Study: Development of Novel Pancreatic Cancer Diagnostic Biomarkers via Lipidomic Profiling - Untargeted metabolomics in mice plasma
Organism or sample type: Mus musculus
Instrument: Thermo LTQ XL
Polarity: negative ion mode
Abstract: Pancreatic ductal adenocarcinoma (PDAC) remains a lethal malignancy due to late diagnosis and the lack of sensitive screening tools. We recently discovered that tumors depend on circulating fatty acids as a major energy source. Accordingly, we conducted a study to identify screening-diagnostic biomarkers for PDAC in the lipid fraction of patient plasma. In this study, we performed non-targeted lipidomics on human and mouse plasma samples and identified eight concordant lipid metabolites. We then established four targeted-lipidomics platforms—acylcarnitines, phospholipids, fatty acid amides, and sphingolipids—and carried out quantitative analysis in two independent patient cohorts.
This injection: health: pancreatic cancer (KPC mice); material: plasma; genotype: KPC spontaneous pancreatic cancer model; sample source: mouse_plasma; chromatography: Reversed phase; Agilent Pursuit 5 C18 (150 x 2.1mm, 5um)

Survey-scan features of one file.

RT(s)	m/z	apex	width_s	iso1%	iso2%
735	175.0	3.9e4	102	-	-
736	127.0	2.9e4	26	-	-
736	243.2	2.8e4	44	-	-
736	201.1	2.6e4	23	-	-
736	187.0	3.5e4	27	-	-
736	115.3	3.5e4	6	-	-
737	157.0	7.1e4	404	-	-
737	229.2	3.3e4	57	-	-
745	111.0	4.4e4	407	-	-
752	187.0	2.7e4	17	-	-
752	138.0	2.5e4	17	-	-
754	299.3	2.2e4	8	-	-
767	694.6	2.0e5	15	47	-
767	684.6	5.9e4	15	-	-
774	187.0	2.8e4	10	-	-
782	115.3	2.9e4	16	-	-
786	452.9	2.2e4	6	-	-
798	313.3	2.2e4	5	-	-
804	115.3	2.3e4	7	-	-
806	187.0	2.0e4	10	-	-
812	271.2	2.6e4	78	-	-
816	243.2	2.7e4	51	-	-
827	452.9	2.5e4	14	-	-
827	313.3	2.2e4	9	-	-
827	145.9	2.1e4	4	-	-
845	257.2	2.9e4	152	-	-
845	243.2	2.9e4	14	-	-
845	285.2	2.9e4	157	-	-
848	115.3	3.2e4	6	-	-
848	299.3	2.8e4	74	-	-
848	229.2	2.6e4	81	-	-
852	627.6	1.2e5	16	42	-
857	115.3	2.9e4	5	-	-
864	187.0	2.4e4	17	-	-
869	173.1	2.6e4	12	-	-
874	243.2	2.4e4	29	-	-
877	115.3	3.3e4	22	-	-
881	173.1	3.0e4	22	-	-
881	229.2	2.5e4	53	-	-
889	187.0	2.1e4	16	-	-
